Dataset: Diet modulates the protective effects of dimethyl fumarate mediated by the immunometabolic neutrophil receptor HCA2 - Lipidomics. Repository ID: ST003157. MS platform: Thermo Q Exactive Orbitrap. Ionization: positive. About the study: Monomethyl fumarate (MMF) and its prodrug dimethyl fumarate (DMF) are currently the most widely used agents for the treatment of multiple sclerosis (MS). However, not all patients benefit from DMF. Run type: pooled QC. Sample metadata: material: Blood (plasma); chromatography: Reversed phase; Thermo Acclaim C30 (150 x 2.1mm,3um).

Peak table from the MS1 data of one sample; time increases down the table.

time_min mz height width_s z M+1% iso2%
22.35 893.834 2.0e5 12 - - -
22.35 894.842 1.8e5 14 - - -
22.38 946.921 2.7e6 14 1 67 -
22.38 976.930 1.9e6 12 1 68 25
22.38 951.876 1.7e6 14 1 76 -
22.38 950.915 1.5e6 12 1 62 18
22.38 1002.946 1.1e6 12 1 75 -
22.38 981.886 5.4e5 10 1 68 -
22.38 1268.148 5.0e5 10 1 110 50
22.38 1028.962 4.8e5 12 1 66 -
22.38 955.870 4.4e5 14 1 67 24
22.38 1080.997 3.5e5 7 1 69 -
22.38 1344.251 3.4e5 15 - - -
22.38 867.819 3.3e5 12 1 71 -
22.38 1007.902 3.2e5 14 1 69 -
22.38 998.952 2.2e5 14 - - -
22.38 1994.852 1.9e5 13 1 133 86
22.38 896.771 1.7e5 52 1 85 -
22.41 647.637 2.3e6 12 1 50 -
22.41 972.937 1.2e6 16 1 72 24
22.41 977.891 6.4e5 14 1 75 -
22.41 836.847 3.5e5 9 1 54 -
22.41 903.880 3.3e5 11 1 70 -
22.41 1214.001 3.1e5 7 1 50 -
22.41 841.801 2.3e5 9 - - -
22.44 920.906 3.7e6 11 1 65 22
22.44 925.861 3.4e6 11 1 64 21
22.44 675.667 4.1e5 11 1 45 -
22.47 621.622 3.0e6 11 1 47 -
22.47 899.846 2.2e6 9 1 64 19
22.47 894.891 2.0e6 9 1 61 22
22.47 1068.996 4.8e5 14 1 82 -
22.47 1073.952 1.8e5 14 1 72 -
22.50 1016.965 1.7e6 13 1 72 28
22.50 1042.980 8.3e5 13 1 74 -
22.50 649.652 7.6e5 9 1 46 -
22.50 1021.920 5.5e5 13 1 65 27
22.50 316.189 4.3e5 760 1 19 -
22.53 990.949 2.9e6 11 1 70 26
22.53 995.904 9.5e5 11 1 66 21
22.53 1095.013 7.8e5 9 1 77 -
22.53 1099.968 3.1e5 9 1 79 -
22.53 1047.935 2.7e5 13 1 70 -
22.57 965.937 8.0e5 12 1 34 -
22.57 970.893 3.0e5 10 - - -
22.59 939.879 2.5e5 10 1 63 -
22.59 934.923 2.5e5 10 1 66 -
22.62 1083.014 2.7e5 9 1 78 -
22.62 913.864 2.4e5 7 1 59 -
22.62 635.638 1.9e5 11 1 48 -
22.62 908.908 1.7e5 9 1 72 39
22.64 1331.259 1.2e6 9 1 104 54
22.64 1030.981 3.7e5 12 1 70 -
22.64 1056.997 3.4e5 9 1 74 -
22.64 1336.213 3.3e5 9 1 115 55
22.64 1009.921 1.9e5 12 1 71 -
22.64 1121.028 1.7e5 12 1 84 -
22.67 1004.965 5.1e5 10 1 69 26
22.67 974.955 5.1e5 15 1 72 27
22.69 979.909 3.8e5 17 1 71 27
22.69 1109.029 3.4e5 10 1 79 -
22.69 979.954 2.2e5 13 1 32 -
22.72 675.669 4.5e5 11 1 48 -
22.74 948.938 1.0e6 9 1 65 22
22.74 953.894 9.9e5 11 1 66 21
22.76 1044.997 1.0e6 13 1 73 27
22.76 1097.028 9.5e5 9 1 78 29
22.76 1101.984 3.7e5 9 1 79 -
22.79 1071.012 8.5e5 11 1 74 28
22.79 927.877 8.0e5 8 1 63 21
22.79 649.654 7.5e5 9 1 46 10
22.79 922.922 6.4e5 8 1 66 23
22.79 1049.952 3.7e5 13 1 79 29
22.79 1075.967 3.2e5 11 1 85 28
22.82 1018.981 1.0e6 11 1 75 26
22.82 1023.936 4.0e5 11 1 74 26
22.84 1123.044 7.7e5 10 1 81 36
22.84 992.965 4.6e5 10 1 70 25
22.84 1127.999 3.2e5 10 1 79 35
22.87 997.920 1.8e5 10 1 74 26
22.90 1059.012 2.9e5 11 1 74 34
22.93 1111.044 3.6e5 9 1 81 37
22.93 1085.028 3.5e5 12 1 80 38
22.93 1399.322 1.8e5 7 1 105 62
22.95 1032.997 2.1e5 14 1 69 -
23.07 1073.028 8.6e5 11 1 76 29
23.07 1077.983 3.9e5 11 1 75 28
23.07 976.970 2.8e5 9 1 65 22
23.07 981.924 2.7e5 9 1 72 29
23.09 1125.059 9.0e5 9 1 77 32
23.09 1099.044 8.7e5 12 1 78 32
23.09 1103.999 3.9e5 14 1 77 32
23.09 1130.014 3.8e5 9 1 86 35
23.12 1047.012 5.3e5 11 1 63 25
23.12 955.907 2.7e5 8 1 65 24
23.12 950.953 2.6e5 8 1 59 -
23.12 1051.967 1.9e5 11 1 81 31
23.12 677.686 1.8e5 10 1 50 -
23.12 880.750 1.8e5 56 - - -
23.12 905.762 1.8e5 122 1 53 -
23.15 1151.074 1.8e5 11 1 79 -
23.18 1020.995 3.6e5 11 1 72 26
23.18 1025.950 1.8e5 11 1 72 26
23.20 1113.059 1.9e5 13 1 87 39
23.23 1087.043 2.2e5 10 1 81 33
23.37 1127.075 5.4e5 12 1 77 37
23.37 1132.030 2.7e5 13 1 74 33
23.40 1101.059 6.2e5 10 1 81 30
23.40 1106.014 3.0e5 10 1 73 33
23.42 1153.090 2.2e5 10 1 88 36
23.44 1075.043 2.1e5 12 1 79 32
23.76 1129.090 2.0e5 10 1 83 36
25.35 1501.422 2.2e5 11 1 116 66
27.44 695.575 2.7e5 6 1 54 -
27.94 695.575 2.0e5 5 - - -
30.28 876.800 3.3e5 5 1 62 27
30.28 874.785 2.9e5 5 1 71 -
30.28 695.574 2.5e5 5 1 45 -
30.28 900.802 2.1e5 5 1 54 -
30.28 369.351 2.0e5 5 - - -
30.47 876.801 3.8e5 6 1 55 24
30.47 874.785 3.4e5 6 1 53 -
30.47 695.574 3.2e5 6 1 53 -
30.47 900.802 2.2e5 6 1 61 -
30.47 898.789 1.7e5 6 - - -
31.12 876.801 3.0e5 6 1 62 28
31.12 695.574 2.9e5 6 1 49 -
31.12 874.786 2.7e5 6 1 58 -
31.12 900.803 1.9e5 6 1 61 -
31.12 879.741 1.8e5 6 1 47 -
31.12 881.757 1.8e5 6 1 49 -
32.97 369.351 1.9e5 9 - - -
33.01 876.800 8.9e5 5 1 55 19
33.01 695.573 8.1e5 5 1 55 -
33.01 874.785 6.6e5 5 1 62 -
33.01 902.816 5.2e5 5 1 54 -
33.01 900.801 4.3e5 5 1 64 -
33.01 671.573 3.7e5 5 - - -
33.01 898.786 3.4e5 5 1 58 -
33.01 881.756 3.2e5 7 1 57 28
33.01 872.769 2.9e5 5 - - -
33.01 879.740 2.7e5 5 1 64 -
33.01 848.769 2.5e5 5 1 55 -
33.01 850.784 2.0e5 5 1 55 -
33.01 577.518 1.8e5 5 - - -
33.14 876.800 6.9e5 6 1 56 23
33.14 874.785 6.1e5 6 1 56 -
33.14 902.817 5.2e5 6 - - -
33.14 900.802 4.2e5 6 1 54 -
33.14 695.573 3.7e5 6 - - -
33.14 369.351 3.5e5 6 - - -
33.14 872.770 3.1e5 7 - - -
33.14 898.787 3.0e5 6 1 67 -
33.14 904.830 2.6e5 6 1 51 -
33.14 879.741 2.4e5 6 - - -
33.14 848.769 2.0e5 6 1 71 -
33.14 690.618 2.0e5 8 - - -
33.14 850.785 1.9e5 6 - - -
34.69 495.905 2.1e5 8 - - -
34.71 876.802 6.3e5 6 1 68 -
34.71 874.786 5.9e5 6 - - -
34.71 695.574 5.8e5 4 - - -
34.71 902.817 4.7e5 6 1 69 -
34.71 369.351 4.3e5 6 - - -
34.71 898.787 4.0e5 6 - - -
34.71 900.802 3.8e5 7 1 59 -
34.71 881.756 3.3e5 6 1 60 19
34.71 879.742 2.8e5 4 1 61 -
34.71 848.770 2.5e5 4 1 59 -
34.71 905.757 2.1e5 6 1 37 -
36.01 509.920 2.5e5 14 1 20 -
36.03 495.904 2.2e5 13 1 18 -
36.05 524.522 4.5e5 431 - - -
36.05 465.467 2.0e5 422 - - -
36.07 552.553 5.2e5 417 1 44 -
36.07 580.585 3.9e5 387 1 46 -
36.07 520.527 2.7e5 422 - - -
36.07 876.800 1.8e5 8 1 60 -
36.37 493.499 2.0e5 420 - - -
36.42 636.647 2.4e5 422 - - -
36.42 525.525 1.8e5 413 1 19 -
36.44 464.464 5.7e5 451 - - -
36.44 492.496 5.2e5 430 - - -
36.44 608.616 3.0e5 388 - - -
36.44 876.800 2.9e5 5 - - -
36.44 369.351 2.1e5 5 - - -
36.44 874.784 1.9e5 5 - - -
36.44 664.679 1.8e5 381 - - -
36.70 920.840 7.7e5 9 1 13 -
36.70 852.852 7.5e5 9 1 18 -
36.70 702.862 7.2e5 11 1 13 -
36.70 988.827 7.1e5 9 1 17 -
36.70 634.874 7.1e5 9 1 8 -
36.70 716.878 6.8e5 9 1 12 -
36.70 580.903 6.7e5 11 1 10 -
36.70 648.890 6.7e5 11 1 12 -
36.70 256.299 6.4e5 11 1 18 -
36.70 784.865 6.4e5 9 1 13 -
36.70 1056.815 6.2e5 9 1 16 -
36.70 838.837 6.2e5 11 1 15 -
